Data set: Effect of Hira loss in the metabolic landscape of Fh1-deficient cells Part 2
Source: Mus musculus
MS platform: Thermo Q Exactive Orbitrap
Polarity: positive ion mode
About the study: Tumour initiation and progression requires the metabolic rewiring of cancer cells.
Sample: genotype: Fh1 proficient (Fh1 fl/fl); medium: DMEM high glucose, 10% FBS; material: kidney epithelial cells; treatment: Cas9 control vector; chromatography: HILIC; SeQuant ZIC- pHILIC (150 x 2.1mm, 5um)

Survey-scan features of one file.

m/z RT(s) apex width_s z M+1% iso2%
570.179 566 4.0e5 6 - - -
290.134 566 2.5e5 19 - - -
359.091 566 2.4e5 5 - - -
212.124 566 2.4e5 15 - - -
129.139 566 2.2e5 64 - - -
386.146 566 2.0e5 11 - - -
172.097 566 1.9e5 9 - - -
543.182 566 1.9e5 6 - - -
546.182 566 1.7e5 5 - - -
519.178 566 1.6e5 15 - - -
164.136 566 1.5e5 16 - - -
373.208 566 1.4e5 7 - - -
484.106 568 7.9e5 5 - - -
104.107 568 7.1e5 5 - - -
148.004 568 5.5e5 17 - - -
335.095 568 4.7e5 10 - - -
157.170 568 4.0e5 75 - - -
236.150 568 3.5e5 7 - - -
160.097 568 3.4e5 71 - - -
305.251 568 3.4e5 85 - - -
560.205 568 3.0e5 10 - - -
217.107 568 2.7e5 85 - - -
491.180 568 2.2e5 7 - - -
401.195 568 2.0e5 14 - - -
136.112 568 2.0e5 19 - - -
292.103 568 1.9e5 9 - - -
89.071 568 1.6e5 14 - - -
220.093 568 1.5e5 7 - - -
288.225 568 1.4e5 10 - - -
361.222 568 1.3e5 12 - - -
189.123 568 1.3e5 14 - - -
316.161 568 1.3e5 9 - - -
438.378 568 1.3e5 5 - - -
441.155 568 1.2e5 17 - - -
86.060 569 1.1e6 12 - - -
398.033 569 4.4e5 7 - - -
201.016 569 3.6e5 10 - - -
178.071 569 3.3e5 10 - - -
274.091 569 2.7e5 11 - - -
212.078 569 2.6e5 7 - - -
179.037 569 2.6e5 10 - - -
404.236 569 2.3e5 12 - - -
345.188 569 2.3e5 7 - - -
859.147 569 2.0e5 5 - - -
179.128 569 1.5e5 4 - - -
342.202 569 1.4e5 7 - - -
196.064 570 1.2e6 9 - - -
773.076 570 5.9e5 5 - - -
245.080 570 5.3e5 12 - - -
310.113 570 5.0e5 12 - - -
495.109 570 4.8e5 6 - - -
523.048 570 4.5e5 7 - - -
265.085 570 3.2e5 10 - - -
205.118 570 3.0e5 9 - - -
146.980 570 2.8e5 64 - - -
587.138 570 2.0e5 7 - - -
775.074 570 1.9e5 6 - - -
454.182 570 1.5e5 6 - - -
173.092 570 1.4e5 11 - - -
260.171 571 7.7e5 11 - - -
133.074 571 7.0e5 4 - - -
114.055 571 5.2e5 10 - - -
146.081 571 4.4e5 11 - - -
95.060 571 3.8e5 70 - - -
191.103 571 3.6e5 7 - - -
620.124 571 3.5e5 7 - - -
322.106 571 3.3e5 10 - - -
745.138 571 2.9e5 5 - - -
401.214 571 2.6e5 10 - - -
346.031 571 1.9e5 84 - - -
332.147 573 8.1e5 12 - - -
127.020 573 3.9e5 14 - - -
126.016 573 3.7e5 10 - - -
187.108 573 2.8e5 7 - - -
276.196 573 2.7e5 10 - - -
112.087 573 1.9e5 20 - - -
133.063 573 1.7e5 6 - - -
470.201 573 1.7e5 6 - - -
247.140 574 5.3e5 10 - - -
751.094 574 2.9e5 6 - - -
126.026 575 6.0e5 9 - - -
503.061 575 2.7e5 6 - - -
628.076 575 2.6e5 5 - - -
126.028 575 2.5e5 10 - - -
126.007 575 2.4e5 10 - - -
71.072 575 1.3e5 6 - - -
501.066 576 1.2e6 9 - - -
626.080 576 8.6e5 9 - - -
446.159 576 6.9e5 12 - - -
404.187 576 4.1e5 7 - - -
88.112 576 3.4e5 11 - - -
590.113 576 3.4e5 7 - - -
376.051 578 1.4e6 9 - - -
108.011 578 1.4e6 12 - - -
143.049 578 1.1e6 11 - - -
127.021 578 9.3e5 10 - - -
253.033 578 7.8e5 7 - - -
258.060 578 7.7e5 9 - - -
102.091 578 7.6e5 25 - - -
336.087 578 4.9e5 10 - - -
